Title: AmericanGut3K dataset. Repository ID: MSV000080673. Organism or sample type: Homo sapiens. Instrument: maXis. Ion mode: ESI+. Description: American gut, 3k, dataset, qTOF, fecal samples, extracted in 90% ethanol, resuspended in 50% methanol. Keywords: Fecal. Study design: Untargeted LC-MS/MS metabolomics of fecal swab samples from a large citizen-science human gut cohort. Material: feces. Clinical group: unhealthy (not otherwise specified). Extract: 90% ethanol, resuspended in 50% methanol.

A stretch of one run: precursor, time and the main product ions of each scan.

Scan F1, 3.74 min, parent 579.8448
over 60% | 133.084,177.112,193.049,563.269,571.335,579.845
25 to 60% | 89.060,221.140,237.079,568.848,569.367,571.836,572.343
5 to 25% | 144.077,149.023,166.091,188.101,210.113,232.131,276.151,560.344,577.367

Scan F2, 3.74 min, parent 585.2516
over 60% | 582.328,582.827,585.256
25 to 60% | 583.332
5 to 25% | 193.053,221.135
up to 5% | 89.060,175.094,247.103,267.104,302.671,303.138,329.082,387.213,448.292,507.288,526.759,531.564,543.628,562.124,582.761,583.274

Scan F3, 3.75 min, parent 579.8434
over 60% | 89.059,133.085
25 to 60% | 177.113,193.046,221.139,563.273,571.333,579.850
5 to 25% | 102.068,124.077,144.079,155.097,166.088,194.054,199.127,232.122,243.149,320.186,325.124,568.851,571.832,572.355

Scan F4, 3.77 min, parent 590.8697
over 60% | 89.058,177.110,589.311
25 to 60% | 133.087,221.134,295.688
5 to 25% | 87.042,90.063,117.088,131.070,166.088,188.106,199.122,210.120,232.128,243.152,254.143,265.163,274.184,582.838,583.388,587.844

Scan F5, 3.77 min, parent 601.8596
over 60% | 601.859
25 to 60% | 89.060,133.085,177.111,590.868,599.881
5 to 25% | 144.070,155.094,166.091,175.096,210.115,221.138,232.128,537.859,554.309,591.368,593.345,593.860,594.351,598.834,599.230,599.381

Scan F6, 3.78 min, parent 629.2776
over 60% | 629.278
25 to 60% | 626.345
5 to 25% | 626.858,627.352
up to 5% | 133.086,193.046,194.053,318.217,319.107,322.196,343.099,382.186,407.200,481.746,488.481,518.608,557.144,590.270,601.316,624.350,626.777,626.907

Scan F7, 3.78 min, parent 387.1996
over 60% | 387.199
5 to 25% | 81.064,124.075,178.093,191.145,193.160,219.117,233.086,296.088,312.824,343.161,358.959,362.179,385.190
up to 5% | 143.084,187.149,267.103,268.253,271.173,275.220,311.288,343.059

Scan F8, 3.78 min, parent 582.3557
over 60% | 89.060,133.087
25 to 60% | 177.113,199.124,221.139,265.170
5 to 25% | 102.065,113.058,124.077,178.117,186.118,193.045,201.141,221.092,438.751,464.209,468.973,535.306,547.345,555.965,563.269,580.279

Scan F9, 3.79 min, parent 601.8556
over 60% | 89.059,133.085
25 to 60% | 221.136,601.860
5 to 25% | 124.082,154.940,155.098,164.081,166.091,177.110,193.052,195.103,199.125,243.152,265.161,353.224,371.223,549.298,590.871,591.393,593.348,593.842

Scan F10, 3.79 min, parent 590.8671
over 60% | 89.058,133.085,177.110
25 to 60% | 589.314
5 to 25% | 80.059,103.031,131.074,134.090,166.092,180.115,199.123,201.112,205.114,210.123,221.142,235.116,243.155,247.136,419.171,464.216,582.852,583.344

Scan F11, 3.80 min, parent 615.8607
over 60% | 133.085
25 to 60% | 89.060,177.113,199.124
5 to 25% | 117.094,134.089,144.082,166.090,210.120,221.134,227.924,245.939,246.925,248.918,281.086,287.943,558.015,612.333,612.822,612.868,613.875,615.860

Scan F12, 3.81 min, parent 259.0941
over 60% | 259.093
up to 5% | 122.901,136.078,155.106,174.028,183.053,190.083,203.059,220.004,225.993,226.107,238.076,250.078,255.957

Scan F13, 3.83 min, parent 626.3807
over 60% | 623.031
5 to 25% | 89.058,133.084,177.111,193.052,221.137,243.149,265.167,541.009,624.034
up to 5% | 199.123,227.927,245.937,246.920,247.934,248.921,288.944,413.976,456.989,542.009,559.021,624.380

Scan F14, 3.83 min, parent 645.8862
over 60% | 133.086,645.879
25 to 60% | 89.059,177.113,188.100,309.190,634.888,637.380,643.410,644.009
5 to 25% | 134.086,144.074,166.090,209.127,210.120,254.149,255.159,327.216,336.151,569.311,643.263,643.921

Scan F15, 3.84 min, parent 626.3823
over 60% | 623.032
25 to 60% | 624.034
5 to 25% | 89.058,133.085,177.112,221.139,541.009,559.020
up to 5% | 168.105,212.915,228.917,232.125,243.942,247.937,265.942,269.938,332.959,411.981,414.972,477.996,622.031,622.953

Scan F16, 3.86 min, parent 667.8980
over 60% | 193.049,667.898
25 to 60% | 89.060,175.097,657.405,659.385,665.418,665.935
5 to 25% | 133.084,166.089,177.111,188.095,199.127,237.076,265.163,276.151,279.065,309.124,340.221,656.908,657.913,659.891

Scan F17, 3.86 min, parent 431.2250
over 60% | 431.226
25 to 60% | 133.086
5 to 25% | 80.052,87.045,89.061,102.068,116.069,125.085,145.014,146.064,146.089,157.085,159.103,177.113,287.139,309.195,319.211,323.796,363.683,383.147,414.194,414.396

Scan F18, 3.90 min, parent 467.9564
over 60% | 89.057,133.086,177.113
25 to 60% | 215.129
5 to 25% | 87.044,124.081,144.077,146.094,157.079,166.089,173.065,175.094,199.124,210.114,232.127,235.790,243.150,305.157,442.033,457.753,465.493,466.255

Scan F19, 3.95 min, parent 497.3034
over 60% | 89.060,124.080,133.088
25 to 60% | 90.065,102.066,144.075,155.099,414.342,415.342,494.292
5 to 25% | 126.088,131.064,168.107,177.101,188.106,210.121,221.138,254.143,256.177,299.131,386.710,396.330

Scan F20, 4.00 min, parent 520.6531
over 60% | 89.060,133.086,177.112
25 to 60% | 124.078,155.098,221.137
5 to 25% | 80.052,87.042,102.068,137.065,144.079,146.094,150.059,151.068,164.103,166.090,168.108,199.125,219.121,243.087,243.125,518.184

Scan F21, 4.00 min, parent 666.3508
over 60% | 666.347
5 to 25% | 124.085,180.101,221.096,269.124,273.161,283.170,284.135,366.241,372.193,376.182,416.185,417.194,423.243,425.264,466.188,486.650,502.506,620.858,638.353,664.293,664.330

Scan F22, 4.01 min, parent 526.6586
over 60% | 89.058
25 to 60% | 102.066,124.078,133.085,155.101,166.086,177.114,188.102,199.125
5 to 25% | 90.061,103.037,117.077,146.093,156.107,174.119,175.097,254.145,272.135,283.096,411.231,437.236,467.103

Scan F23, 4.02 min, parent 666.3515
over 60% | 666.348
5 to 25% | 136.071,150.090,166.087,225.103,255.152,270.135,312.184,331.202,343.173,372.945,416.183,425.251,436.258,495.262,511.008,567.570,622.364,649.328,664.234,664.335,664.665

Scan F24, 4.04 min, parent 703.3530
over 60% | 410.205,658.358
25 to 60% | 381.181,393.185,408.191,411.216,533.276,534.283,659.356,703.347
5 to 25% | 243.112,244.114,299.136,343.161,396.178,409.194,412.223,467.244,474.293,591.319,593.336,660.360

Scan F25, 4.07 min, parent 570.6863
over 60% | 133.085,177.110
25 to 60% | 89.058,254.141
5 to 25% | 80.053,124.077,144.075,175.101,178.115,199.120,210.119,219.117,221.139,222.142,232.135,243.150,251.104,265.156,269.808,279.174,298.172,303.156

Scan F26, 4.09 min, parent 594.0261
over 60% | 133.086,177.112
25 to 60% | 80.054,87.044,89.061,188.103,199.125,591.312
5 to 25% | 102.067,124.079,146.095,155.090,166.087,168.107,210.117,221.136,265.166,283.143,292.857,344.170,349.178,586.370

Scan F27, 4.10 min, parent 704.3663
over 60% | 463.274,660.375,704.370
25 to 60% | 338.184,410.210,411.212,535.299,536.300,661.389,702.345
5 to 25% | 243.113,301.152,370.200,393.188,412.216,464.271,534.295,590.305,593.335,595.344,658.355,701.297

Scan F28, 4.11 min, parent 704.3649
over 60% | 704.369
25 to 60% | 410.207,463.270,660.376,661.381
5 to 25% | 243.109,245.132,338.186,350.193,381.181,396.197,409.201,411.210,464.270,535.298,536.298,537.301,538.308,658.365,659.363,662.384,702.362

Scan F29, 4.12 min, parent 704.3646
over 60% | 660.375,704.368
25 to 60% | 410.206,463.271
5 to 25% | 243.109,244.118,245.130,272.151,279.174,321.163,323.181,338.186,363.168,381.181,393.184,411.216,464.272,528.056,535.292,536.302,661.382,662.391

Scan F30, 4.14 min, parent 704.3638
over 60% | 660.376,704.367
25 to 60% | 463.275,661.380
5 to 25% | 243.111,303.170,338.190,344.172,352.196,381.185,393.190,394.190,410.173,410.208,411.217,464.280,477.282,535.297,536.297,537.301,662.375,662.413

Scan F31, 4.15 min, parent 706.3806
over 60% | 662.386,704.366,706.380
25 to 60% | 243.112,410.208,536.304,660.372,661.384,663.394
5 to 25% | 198.128,245.129,278.170,350.181,396.202,411.210,412.217,463.268,533.294,535.289,537.307,539.321,644.011

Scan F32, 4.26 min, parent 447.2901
over 60% | 447.294
5 to 25% | 193.046
up to 5% | 133.090,147.113,149.030,177.104,194.145,215.124,237.074,273.150,285.154,319.197,366.167,403.091,405.128,412.169,415.698,421.760,427.237,427.865,440.220,445.299

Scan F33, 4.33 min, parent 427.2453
over 60% | 427.246
up to 5% | 97.064,113.097,171.137,179.913,182.052,183.173,199.120,209.061,225.096,227.183,244.978,252.095,280.194,313.110,356.239,357.161,368.124,425.083,425.173,425.213,425.332

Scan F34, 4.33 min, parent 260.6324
over 60% | 149.026
25 to 60% | 177.002,194.912,217.024,241.002,249.129,258.107,259.114
5 to 25% | 134.000,143.014,155.088,160.990,167.025,172.007,189.061,201.860,205.034,218.961,222.108,230.029,238.083,240.116

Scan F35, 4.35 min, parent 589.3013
over 60% | 466.228,589.307
25 to 60% | 464.211
5 to 25% | 133.089,180.094,243.151,299.135,301.156,333.198,346.198,347.200,348.220,349.205,392.196,404.200,406.207,421.238,422.237,465.219,546.216,586.054,587.305

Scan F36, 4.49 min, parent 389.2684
over 60% | 353.246,389.271
25 to 60% | 245.153,335.237,371.256
5 to 25% | 81.071,133.101,143.087,157.101,169.099,183.115,223.149,225.164,227.143,235.146,259.171,271.166,317.227,325.249,336.241,354.255,369.248

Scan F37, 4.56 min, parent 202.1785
over 60% | 174.182,202.181
5 to 25% | 128.061,156.178,157.104,175.180,177.941,184.166,185.167
up to 5% | 143.996,177.965

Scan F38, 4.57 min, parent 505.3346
over 60% | 505.332
up to 5% | 99.080,105.070,135.079,191.141,208.099,235.180,247.152,258.196,306.990,313.129,323.098,333.115,350.120,351.924,361.032,417.066,435.021,443.899,491.696,503.227,503.353

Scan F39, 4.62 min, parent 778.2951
over 60% | 778.300
25 to 60% | 303.133
5 to 25% | 111.070,133.968,161.132,177.111,215.126,251.180,294.088,374.178,397.928,420.192,420.232,461.273,465.162,479.247,482.269,531.248,577.079,650.031,678.427,696.433

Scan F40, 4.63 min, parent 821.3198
over 60% | 821.315
5 to 25% | 80.052,133.087,149.018,180.099,237.077,359.079,359.255,362.769,384.869,386.091,430.112,437.149,463.255,572.350,634.312,650.021,666.264,753.707,779.226,801.358,818.060

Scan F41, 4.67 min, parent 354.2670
over 60% | 114.053,354.265
5 to 25% | 76.046,81.068,85.077,95.087,133.080,174.138,175.132,177.130,185.106,221.129,223.205,225.172,232.098,251.202,253.051,307.223,322.976,331.013,335.196,338.374

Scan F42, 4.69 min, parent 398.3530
over 60% | 332.157,396.322
25 to 60% | 81.068,84.039,130.088,157.102,165.089,165.166,172.090,205.089,209.949,277.111,317.098,346.996,356.987,357.226,360.416,367.004,372.869,376.997,379.315,382.339

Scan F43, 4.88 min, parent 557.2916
over 60% | 557.295
5 to 25% | 117.093,150.091,174.112,175.133,177.112,209.151,233.169,256.179,289.030,294.184,301.157,456.509,476.098,476.296,497.173,514.993,521.220,541.393,543.401,554.870,555.284

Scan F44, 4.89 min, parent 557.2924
over 60% | 557.299
5 to 25% | 114.056,131.066,135.066,155.100,161.001,215.131,233.171,246.085,279.038,378.977,381.197,389.215,429.131,437.352,445.258,488.992,491.357,523.322,536.332,542.374,555.217

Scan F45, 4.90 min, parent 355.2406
over 60% | 355.244
5 to 25% | 353.189
up to 5% | 81.034,84.087,113.961,123.116,141.043,144.087,161.130,179.062,183.166,196.073,197.151,205.064,224.147,226.221,230.147,235.076,242.973,263.017,292.137,345.117

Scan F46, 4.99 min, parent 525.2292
over 60% | 525.234
5 to 25% | 89.061,139.038,142.937,145.013,145.099,182.927,215.126,223.161,249.184,263.196,285.116,311.209,343.136,352.218,405.190,407.206,415.024,418.325,427.206,449.263,479.981

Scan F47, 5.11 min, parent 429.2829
over 60% | 429.281
5 to 25% | 133.063,143.008,187.112,191.103,216.084,233.091,244.181,267.156,272.992,283.174,295.152,297.126,343.122,347.229,359.080,384.950,391.119,392.318,392.478,395.295,407.145

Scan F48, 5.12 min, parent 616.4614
over 60% | 117.091,212.911,245.937,269.935,477.989,540.005,558.018,616.471
25 to 60% | 232.917,233.176,246.919,247.932,248.915,265.941,285.954,287.949,309.947,311.945,351.960,352.940,393.969,455.987

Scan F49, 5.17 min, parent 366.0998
over 60% | 261.106,278.068,319.092,366.103
5 to 25% | 86.988,162.031,218.046,219.063,262.109,263.103,275.028,276.038,277.046,279.070,280.066,287.119,320.100,321.096,325.194,343.958
up to 5% | 204.038,234.090

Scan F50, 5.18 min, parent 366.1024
over 60% | 278.066,319.093,366.101
25 to 60% | 261.108
5 to 25% | 204.042,230.058,246.083,262.111,277.032,279.069,280.061,280.224,287.063,288.120,303.061,320.100,322.121
up to 5% | 113.095,234.999,240.144,276.038,287.128

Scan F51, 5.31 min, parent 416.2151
over 60% | 119.085
5 to 25% | 120.089,135.080
up to 5% | 91.056,107.086,133.063,147.063,281.135

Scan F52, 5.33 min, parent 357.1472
over 60% | 357.146
5 to 25% | 91.051,96.086,145.102,161.994,165.066,165.126,167.068,172.082,192.004,231.067,277.865,315.177,324.238,325.216,330.163,331.162,337.215,355.133
up to 5% | 241.113,297.145,332.199

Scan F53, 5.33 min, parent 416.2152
over 60% | 119.084
5 to 25% | 120.090,135.079
up to 5% | 119.138,121.096,121.130,133.064,135.041,162.106,191.036,282.131,295.111,357.125,373.132,375.268,382.676,389.005,391.144,395.769,412.208,413.287,416.212

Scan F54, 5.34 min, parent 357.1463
over 60% | 357.146
5 to 25% | 83.048,91.053,97.101,98.972,113.058,166.067,171.011,187.042,204.030,237.990,312.211,331.191,332.198,341.253
up to 5% | 142.933,144.056,164.061,250.186,289.029,338.230,339.234

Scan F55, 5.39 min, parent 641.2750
over 60% | 641.272
25 to 60% | 581.250,639.294
5 to 25% | 121.096,124.080,129.068,146.092,157.100,191.126,199.145,217.164,259.170,307.177,357.142,387.655,391.299,399.229,455.060,461.206,478.561,582.261,639.363

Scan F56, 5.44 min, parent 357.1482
over 60% | 357.146
5 to 25% | 121.101,127.074,131.081,133.060,171.119,175.153,189.132,195.115,195.143,282.271,294.183,309.854,312.215,312.349,314.184,331.197,332.191,334.205,334.312,341.242,355.241

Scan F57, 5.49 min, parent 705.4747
over 60% | 357.279
5 to 25% | 124.080,140.148,155.110,195.135,221.158,253.016,262.194,339.262,340.270,355.216,357.147,358.282,375.292,376.294,387.132,523.104,601.380
up to 5% | 181.132,201.162,349.175,409.188

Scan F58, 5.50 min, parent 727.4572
over 60% | 415.281
5 to 25% | 243.152,357.157,416.280,485.247,532.979,703.303
up to 5% | 197.122,225.160,300.775,338.121,357.266,397.305,412.330,425.795,433.299,484.119,545.280,608.270,620.571,658.359,706.368

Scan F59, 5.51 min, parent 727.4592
over 60% | 415.281
5 to 25% | 124.074,132.092,225.165,236.801,241.159,248.174,261.138,292.141,358.287,371.230,412.744,413.257,414.291,416.269,417.287,433.289,434.278,665.322,667.794,725.327,725.372

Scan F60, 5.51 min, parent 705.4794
over 60% | 357.276
25 to 60% | 358.284
5 to 25% | 121.103,176.022,262.185,263.200,265.192,297.222,357.147,364.212,369.273,373.273,375.289,438.245,459.274,469.221,509.257,532.466,571.757,583.329,666.970,701.771

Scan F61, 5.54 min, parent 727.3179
over 60% | 727.319
25 to 60% | 667.292
5 to 25% | 85.064,95.084,141.069,147.123,169.102,197.133,225.159,240.126,285.181,286.206,297.127,420.187,563.217,609.298,646.312,665.311,668.302,683.299,721.295,725.338

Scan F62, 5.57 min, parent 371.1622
over 60% | 371.162
5 to 25% | 119.084,135.116,142.986,221.831,240.083,241.900,259.215,268.267,280.141,313.176,316.945,328.189,329.198,341.830,346.213,346.713,355.271,358.008,369.267

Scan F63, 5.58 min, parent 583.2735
over 60% | 583.269
25 to 60% | 581.296
5 to 25% | 117.084,159.123,173.137,189.035,202.161,258.186,323.184,341.210,403.226,404.220,426.280,461.251,462.300,463.233,521.270,523.257,558.039
up to 5% | 137.101,144.061,564.317
